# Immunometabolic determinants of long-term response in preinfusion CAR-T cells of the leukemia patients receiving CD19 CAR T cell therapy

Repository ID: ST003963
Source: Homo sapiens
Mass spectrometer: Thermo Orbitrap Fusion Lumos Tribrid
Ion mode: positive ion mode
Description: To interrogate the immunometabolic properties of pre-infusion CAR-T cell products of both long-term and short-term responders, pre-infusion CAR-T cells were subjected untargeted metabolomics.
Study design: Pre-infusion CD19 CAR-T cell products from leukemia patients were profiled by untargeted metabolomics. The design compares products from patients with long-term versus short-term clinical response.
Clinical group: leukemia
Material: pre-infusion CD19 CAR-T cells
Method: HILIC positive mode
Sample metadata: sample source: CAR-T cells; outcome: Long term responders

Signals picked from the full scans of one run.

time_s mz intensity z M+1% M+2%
101 438.3790 1.0e5 - - -
101 135.0803 1.0e5 - - -
102 139.1229 8.4e5 - - -
102 80.0494 8.1e5 - - -
102 288.0391 1.8e5 - - -
102 214.9879 1.1e5 - - -
102 220.0015 9.3e4 - - -
102 114.0913 8.8e5 - - -
102 123.0615 2.8e5 - - -
102 123.0605 2.8e5 - - -
102 119.0604 2.5e5 - - -
102 258.2064 1.6e5 - - -
102 220.1696 1.3e5 - - -
102 302.1964 1.2e5 - - -
102 410.3742 1.1e5 - - -
103 192.1245 2.1e5 - - -
103 90.0549 1.3e5 - - -
103 169.9659 1.1e5 - - -
103 253.1185 1.1e5 - - -
103 110.0712 9.4e5 - - -
103 155.9742 1.5e5 - - -
104 202.1084 4.7e5 - - -
104 138.1025 3.7e5 - - -
104 190.1088 3.6e5 - - -
104 188.0930 1.9e5 - - -
104 206.1393 1.6e5 - - -
104 100.0393 1.4e5 - - -
104 308.1858 1.3e5 - - -
104 254.0243 1.2e5 - - -
104 139.1117 1.1e5 - - -
105 211.9932 2.7e5 - - -
105 179.1180 2.2e5 - - -
105 179.1291 1.3e5 - - -
105 115.0865 8.5e5 - - -
105 112.0869 6.8e5 - - -
105 444.2365 2.3e5 - - -
105 156.0768 9.3e4 - - -
106 151.0977 6.2e5 - - -
106 161.0821 3.8e5 - - -
106 165.1134 3.7e5 - - -
106 137.0821 3.6e5 - - -
106 178.1088 2.9e5 - - -
106 153.1135 2.6e5 - - -
106 84.0556 1.9e5 - - -
106 241.1190 1.5e5 - - -
106 121.0761 1.5e5 - - -
106 189.1135 1.4e5 - - -
106 203.1035 1.3e5 - - -
106 706.5376 1.3e5 - - -
106 215.1037 1.3e5 - - -
106 335.2946 1.2e5 - - -
106 256.1755 1.2e5 - - -
106 135.0664 1.1e5 - - -
106 183.0878 1.1e5 - - -
106 191.1292 1.1e5 - - -
106 220.1194 1.1e5 - - -
106 139.0977 1.0e5 - - -
106 218.1400 9.4e4 - - -
106 140.1181 9.2e4 - - -
106 227.1836 1.2e5 - - -
106 177.1275 1.2e5 - - -
106 325.2012 1.1e5 - - -
106 294.2065 9.6e4 - - -
107 168.1019 1.3e5 - - -
107 181.1335 1.0e5 - - -
107 193.0064 1.0e5 - - -
107 348.2017 9.9e4 - - -
107 216.1594 9.9e4 - - -
107 75.0934 9.8e4 - - -
107 288.1806 9.2e4 - - -
108 152.0819 1.3e5 - - -
108 108.0556 1.2e5 - - -
108 120.0556 1.2e5 - - -
108 142.0611 1.1e5 - - -
108 223.1191 1.0e5 - - -
108 122.0713 6.6e5 - - -
108 149.0822 4.4e5 - - -
108 125.0823 1.1e5 - - -
108 79.0416 1.0e5 - - -
109 140.0818 7.1e5 - - -
109 126.1026 4.2e5 - - -
109 101.0345 3.3e5 - - -
109 145.0972 3.1e5 - - -
109 86.0838 3.0e5 - - -
109 119.0815 2.4e5 - - -
109 182.0925 1.7e5 - - -
109 158.0924 1.3e5 - - -
109 196.1261 1.1e5 - - -
109 188.1283 9.6e4 - - -
109 156.0768 9.4e4 - - -
109 198.1489 5.1e5 - - -
109 168.9825 1.7e5 - - -
109 193.1224 1.3e5 - - -
109 121.0635 1.2e5 - - -
109 113.0345 1.0e5 - - -
109 272.1494 1.0e5 - - -
110 138.0913 8.2e5 - - -
110 165.1022 1.1e5 - - -
110 172.0968 1.0e5 - - -
110 197.1172 9.4e4 - - -
110 116.1069 3.0e5 - - -
110 81.0698 1.3e5 - - -
110 82.0481 1.2e5 - - -
111 282.2792 3.0e5 - - -
111 210.0091 2.6e5 - - -
111 184.0732 9.6e4 - - -
111 133.1011 9.5e4 - - -
111 278.1751 9.5e4 - - -
112 254.0179 2.7e5 - - -
112 113.0596 1.5e5 - - -
112 218.0925 1.2e5 - - -
112 126.9719 1.0e5 - - -
112 410.3742 1.0e5 - - -
112 165.1386 1.0e5 - - -
112 140.1262 9.8e4 - - -
112 162.1025 9.5e4 - - -
113 135.0801 1.1e5 - - -
113 254.1751 1.1e5 - - -
113 217.1047 1.4e5 - - -
114 122.0713 9.7e5 - - -
114 140.0818 9.3e5 - - -
114 137.0821 4.5e5 - - -
114 243.1345 2.4e5 - - -
114 84.0443 9.6e4 - - -
114 230.1393 9.4e4 - - -
114 115.0865 9.2e5 - - -
114 209.0130 5.3e5 - - -
114 288.2898 2.9e5 - - -
114 159.1572 1.3e5 - - -
114 105.0698 1.2e5 - - -
115 277.1911 1.5e5 - - -
115 186.1490 1.1e5 - - -
115 168.1382 9.3e4 - - -
116 158.0924 2.0e5 - - -
117 140.0818 9.3e5 - - -
117 163.0978 8.6e5 - - -
117 125.0709 4.9e5 - - -
117 85.0396 2.6e5 - - -
117 300.2899 2.4e5 - - -
117 96.0556 2.1e5 - - -
117 208.9986 1.9e5 - - -
117 397.9629 1.7e5 - - -
117 72.0444 1.5e5 - - -
117 208.0208 1.3e5 - - -
117 134.0811 1.1e5 - - -
117 168.0655 9.4e4 - - -
117 184.1697 9.3e4 - - -
117 122.1016 1.2e5 - - -
117 182.0925 1.0e5 - - -
118 388.2542 1.4e5 - - -
118 113.1072 8.4e5 - - -
118 174.1489 8.2e5 - - -
118 165.9909 7.5e5 - - -
118 169.0018 1.7e5 - - -
118 183.1016 1.5e5 - - -
118 214.9834 1.4e5 - - -
118 151.9753 1.2e5 - - -
118 211.0107 1.2e5 - - -
118 311.1854 1.1e5 - - -
118 196.9949 1.0e5 - - -
118 297.1445 1.0e5 - - -
118 185.9971 9.6e4 - - -
119 151.0977 3.7e5 - - -
119 167.9863 3.3e5 - - -
119 137.0821 2.8e5 - - -
119 153.1135 2.0e5 - - -
119 134.0712 1.5e5 - - -
119 148.0870 1.4e5 - - -
119 223.9265 1.2e5 - - -
119 228.1237 1.1e5 - - -
119 256.1306 9.2e4 - - -
119 123.0997 9.9e5 - - -
119 136.0869 4.0e5 - - -
119 190.1088 2.6e5 - - -
119 79.0416 1.1e5 - - -
119 135.0665 1.0e5 - - -
119 189.1135 1.0e5 - - -
120 194.9973 6.0e5 - - -
120 156.1383 2.5e5 - - -
120 237.1487 1.0e5 - - -
120 139.9878 7.0e5 - - -
120 141.9833 2.6e5 - - -
121 432.2802 9.8e4 - - -
122 163.0978 6.1e5 - - -
122 184.1082 1.3e5 - - -
122 402.9879 9.3e4 - - -
123 115.0865 9.2e5 - - -
123 577.5190 1.5e5 - - -
123 339.3452 1.1e5 - - -
123 148.1121 1.0e5 - - -
123 324.2018 9.5e4 - - -
123 251.1278 9.5e4 - - -
123 114.0913 8.7e5 - - -
123 113.1072 8.1e5 - - -
123 165.9828 1.5e5 - - -
123 326.3782 1.0e5 - - -
124 140.0818 7.5e5 - - -
124 101.0345 3.5e5 - - -
124 145.0972 3.4e5 - - -
124 147.0553 1.2e5 - - -
124 208.1544 1.2e5 - - -
125 123.0803 7.8e5 - - -
125 144.9822 7.6e5 - - -
125 250.9879 1.8e5 - - -
125 348.2017 9.9e4 - - -
125 152.0567 9.4e4 - - -
125 221.1174 9.4e4 - - -
126 178.9863 2.8e5 - - -
126 194.0054 1.0e5 - - -
126 721.5070 9.6e4 - - -
127 230.0041 1.7e5 - - -
127 180.9818 1.1e5 - - -
128 113.1073 8.4e5 - - -
128 228.2323 3.6e5 - - -
128 165.0771 1.5e5 - - -
128 178.2862 1.3e5 - - -
128 156.0768 1.2e5 - - -
128 316.1756 1.1e5 - - -
128 250.0935 1.0e5 - - -
128 482.4049 1.0e5 - - -
128 352.1422 9.3e4 - - -
129 146.9804 4.0e5 - - -
129 197.1173 9.6e4 - - -
129 155.9742 9.6e4 - - -
130 332.3312 1.1e5 - - -
131 115.0865 9.8e5 - - -
131 231.1354 1.3e5 - - -
131 166.0862 1.1e5 - - -
131 152.0819 1.1e5 - - -
131 196.1445 2.8e5 - - -
131 184.1333 9.7e4 - - -
132 227.0094 1.0e5 - - -
132 110.0712 1.0e6 - - -
132 119.0815 2.3e5 - - -
133 179.0928 2.4e5 - - -
133 153.1135 2.2e5 - - -
133 167.0928 1.9e5 - - -
133 86.0838 1.8e5 - - -
133 175.0978 1.6e5 - - -
133 150.1026 1.6e5 - - -
133 84.0556 1.5e5 - - -
133 177.1134 1.4e5 - - -
133 198.1852 1.4e5 - - -
133 182.0925 1.3e5 - - -
133 352.1421 1.3e5 - - -
133 189.1136 1.1e5 - - -
133 125.0841 1.0e5 - - -
133 151.1230 9.6e4 - - -
133 121.0761 9.3e4 - - -
133 98.9841 9.3e4 - - -
134 149.0960 1.1e5 - - -
135 140.0818 9.6e5 - - -
135 122.0713 7.8e5 - - -
135 101.0345 3.3e5 - - -
135 96.0556 2.9e5 - - -
135 76.0393 2.5e5 - - -
135 96.0681 2.1e5 - - -
135 148.0870 1.7e5 - - -
135 128.1182 1.6e5 - - -
135 100.0631 1.5e5 - - -
135 100.0393 1.5e5 - - -
135 121.0635 1.4e5 - - -
135 120.0556 1.4e5 - - -
135 184.1082 1.2e5 - - -
135 84.0444 1.1e5 - - -
135 135.0802 1.1e5 - - -
135 181.1085 1.0e5 - - -
135 139.0977 9.4e4 - - -
135 163.0978 8.4e5 - - -
135 126.1025 3.9e5 - - -
135 136.0869 3.9e5 - - -
135 176.0931 1.6e5 - - -
136 124.0523 5.2e5 - - -
136 141.0785 1.9e5 - - -
136 117.1022 1.8e5 - - -
136 227.2119 1.6e5 - - -
136 394.1535 1.4e5 - - -
136 180.1384 1.2e5 - - -
136 202.0887 1.2e5 - - -
136 191.1544 1.2e5 - - -
136 212.9914 1.1e5 - - -
136 334.1861 9.7e4 - - -
136 126.9719 9.6e4 - - -
136 134.0964 9.3e4 - - -
137 123.0803 8.2e5 - - -
137 253.0205 8.0e5 - - -
137 222.1489 3.5e5 - - -
137 276.1958 2.3e5 - - -
137 113.0457 2.1e5 - - -
137 134.0811 1.1e5 - - -
137 119.0685 9.7e4 - - -
137 207.1380 9.2e4 - - -
137 138.0913 9.4e5 - - -
137 130.0862 3.0e5 - - -
137 304.3001 1.7e5 - - -
137 289.2568 1.6e5 - - -
137 238.1439 1.5e5 - - -
137 339.3451 1.2e5 - - -
137 482.4050 1.2e5 - - -
137 280.2635 1.1e5 - - -
137 664.4569 1.0e5 - - -
137 361.9611 9.9e4 - - -
137 295.1905 9.7e4 - - -
137 785.5877 9.4e4 - - -
137 240.1959 9.3e4 - - -
138 178.2836 2.1e5 - - -
138 298.3470 1.7e5 - - -
138 179.1067 1.7e5 - - -
138 612.1823 1.4e5 - - -
138 156.9906 9.9e4 - - -
138 320.2070 9.6e4 - - -
138 242.1391 9.5e4 - - -
140 220.1333 1.4e5 - - -
140 400.3422 1.3e5 - - -
140 207.1591 1.2e5 - - -
140 272.0949 1.0e5 - - -
140 75.0552 9.7e4 - - -
141 284.3312 2.4e5 - - -
141 115.0865 1.1e6 - - -
141 75.0997 7.5e5 - - -
141 269.0996 2.1e5 - - -
141 169.0971 1.5e5 - - -
141 101.0597 1.5e5 - - -
141 223.1330 1.2e5 - - -
141 244.1546 1.2e5 - - -
141 158.0963 9.4e4 - - -
142 368.3523 3.3e5 1 23 -
142 138.1025 2.7e5 - - -
142 142.0611 1.0e5 - - -
143 140.0818 7.2e5 - - -
143 112.0869 6.1e5 - - -
143 151.0977 4.0e5 - - -
143 126.1025 3.7e5 - - -
143 137.0821 3.2e5 - - -
143 76.0393 3.1e5 - - -
143 165.1134 3.0e5 - - -
143 101.0345 2.8e5 - - -
143 165.0771 1.6e5 - - -
143 211.9971 1.3e5 - - -
143 122.0713 8.4e5 - - -
143 136.0869 4.4e5 - - -
143 161.0821 3.3e5 - - -
143 192.1245 2.3e5 - - -
143 167.0927 1.9e5 - - -
143 150.1026 1.5e5 - - -
143 231.1354 1.4e5 - - -
143 250.0935 1.4e5 - - -
143 152.0819 1.1e5 - - -
143 340.3210 1.1e5 - - -
143 82.0651 1.1e5 - - -
143 162.1025 1.0e5 - - -
143 135.0665 1.0e5 - - -
143 230.1395 9.8e4 - - -
144 376.2330 1.1e5 - - -
144 253.1435 1.1e5 - - -
144 168.1131 9.4e4 - - -
144 298.0970 5.7e5 - - -
144 380.2643 1.2e5 - - -
144 161.0921 1.2e5 - - -
144 185.0922 9.9e4 - - -
144 195.1016 9.4e4 - - -
144 236.1647 9.4e4 - - -
145 366.3366 1.3e5 - - -
145 172.1332 1.3e5 - - -
145 316.3212 1.2e5 - - -
145 147.0553 1.1e5 - - -
146 80.0494 5.7e5 - - -
146 96.0681 2.7e5 - - -
146 183.0878 1.1e5 - - -
146 122.1001 1.1e5 - - -
147 353.3245 1.2e5 - - -
147 311.1853 9.4e4 - - -
148 342.3367 2.2e5 - - -
148 193.0063 1.1e5 - - -
148 115.0501 4.0e5 - - -
148 145.0972 3.4e5 - - -
148 86.0838 3.2e5 - - -
148 84.0556 1.8e5 - - -
148 701.5589 1.5e5 - - -
148 141.0909 1.3e5 - - -
148 184.1082 1.2e5 - - -
148 664.4573 1.1e5 - - -
148 142.0611 1.0e5 - - -
148 125.0823 9.9e4 - - -
149 149.0822 4.0e5 - - -
149 151.0976 3.9e5 - - -
149 126.1025 3.5e5 - - -
149 178.1088 2.5e5 - - -
149 119.0815 2.1e5 - - -
149 339.1844 1.9e5 - - -
149 217.1197 1.8e5 - - -
149 158.0924 1.6e5 - - -
149 142.0974 1.4e5 - - -
149 135.0664 1.2e5 - - -
149 121.0760 1.0e5 - - -
149 114.0912 8.1e5 - - -
149 170.0811 3.5e5 - - -
150 140.0818 9.1e5 - - -
150 471.2623 5.8e5 1 18 -
150 179.0928 2.6e5 - - -
